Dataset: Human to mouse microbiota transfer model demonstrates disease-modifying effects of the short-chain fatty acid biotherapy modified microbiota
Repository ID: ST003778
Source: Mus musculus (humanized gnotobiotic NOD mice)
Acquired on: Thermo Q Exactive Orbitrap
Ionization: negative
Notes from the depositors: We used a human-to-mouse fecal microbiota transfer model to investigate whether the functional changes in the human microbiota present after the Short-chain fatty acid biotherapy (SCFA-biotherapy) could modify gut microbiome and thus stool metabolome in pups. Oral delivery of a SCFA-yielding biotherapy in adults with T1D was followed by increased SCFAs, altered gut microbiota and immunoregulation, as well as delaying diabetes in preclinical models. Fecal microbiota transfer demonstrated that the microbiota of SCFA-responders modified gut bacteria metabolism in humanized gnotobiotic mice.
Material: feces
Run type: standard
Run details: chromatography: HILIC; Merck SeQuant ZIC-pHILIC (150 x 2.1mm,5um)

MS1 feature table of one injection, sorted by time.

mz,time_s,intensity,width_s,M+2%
128.035,1659,6.3e4,5,-
101.024,1659,4.6e4,12,-
213.161,1660,9.2e4,23,-
117.019,1660,7.6e4,11,-
92.065,1660,4.8e4,21,-
198.954,1660,4.0e4,6,-
178.087,1660,1.0e5,19,-
167.082,1660,8.3e4,56,-
159.067,1660,5.8e4,13,-
145.052,1662,2.1e5,4,-
91.030,1662,1.0e5,7,-
163.062,1662,9.9e4,8,-
110.036,1662,9.7e4,8,-
111.056,1662,9.2e4,7,-
131.036,1662,8.2e4,4,-
298.247,1662,7.6e4,7,-
397.226,1662,7.3e4,19,-
124.051,1662,6.7e4,17,-
120.057,1662,6.5e4,10,-
763.483,1662,5.0e4,12,-
557.292,1663,9.6e4,55,-
113.035,1663,6.3e4,11,-
361.212,1664,7.1e4,7,-
255.188,1665,7.5e4,8,-
272.018,1666,5.3e4,11,-
225.184,1666,5.0e4,9,-
163.113,1667,7.1e4,52,-
120.045,1667,5.8e4,31,-
220.179,1667,5.2e4,6,-
164.035,1668,6.3e4,50,-
243.196,1668,4.0e4,6,-
110.025,1671,5.3e4,8,-
495.292,1672,1.5e5,64,-
118.942,1672,6.7e4,26,-
209.155,1672,5.7e4,6,-
517.273,1672,5.0e4,10,-
119.050,1672,4.0e4,19,-
111.020,1672,3.9e4,11,-
248.973,1673,2.0e5,21,-
151.040,1673,5.7e4,17,-
105.936,1673,5.5e4,35,-
144.981,1673,4.7e4,7,-
162.903,1673,8.3e4,44,-
118.041,1673,4.4e4,10,-
225.152,1675,8.1e4,10,-
134.036,1675,6.0e4,12,-
117.056,1675,4.8e4,11,-
223.134,1675,3.9e4,10,-
784.461,1676,7.6e4,14,-
143.082,1676,6.0e4,6,-
283.247,1676,5.5e4,11,-
198.059,1676,5.4e4,13,-
194.082,1676,4.7e4,10,-
268.924,1677,1.0e5,37,-
451.263,1677,9.3e4,18,-
579.275,1677,8.7e4,27,-
226.181,1677,5.8e4,8,-
220.179,1677,5.0e4,12,-
615.238,1678,3.6e4,12,-
97.040,1679,6.9e4,6,-
310.177,1679,3.9e4,8,-
91.030,1680,1.1e5,7,-
163.062,1680,1.0e5,11,-
416.841,1680,9.6e4,34,-
120.057,1680,7.3e4,11,-
148.052,1680,6.9e4,11,-
110.036,1680,6.5e4,11,-
95.025,1680,5.6e4,9,-
272.018,1680,4.7e4,9,-
87.855,1681,3.3e4,7,-
163.051,1682,8.3e4,19,-
170.028,1682,4.6e4,17,-
867.441,1683,5.8e4,6,-
356.904,1683,5.5e4,12,-
805.441,1683,4.9e4,26,-
262.907,1684,8.7e4,34,-
178.087,1684,5.0e4,10,-
417.975,1685,7.1e4,26,-
394.851,1685,6.2e4,28,-
721.458,1685,5.1e4,13,-
159.067,1685,4.8e4,20,-
328.879,1685,1.1e5,20,-
172.958,1685,9.0e4,30,-
440.860,1686,1.2e5,14,-
496.303,1686,1.1e5,41,-
101.989,1686,5.0e4,26,-
271.061,1687,7.5e4,45,-
294.135,1687,6.9e4,13,-
601.256,1687,5.6e4,7,-
248.080,1687,4.7e4,10,-
716.472,1688,8.5e4,22,-
506.831,1688,6.9e4,32,-
823.477,1688,5.1e4,6,-
249.149,1688,4.8e4,28,-
283.252,1688,4.5e4,8,-
96.985,1688,3.6e4,6,-
517.274,1689,7.6e4,10,-
213.161,1689,4.0e4,25,-
456.834,1689,3.6e4,9,-
228.957,1689,3.4e4,7,-
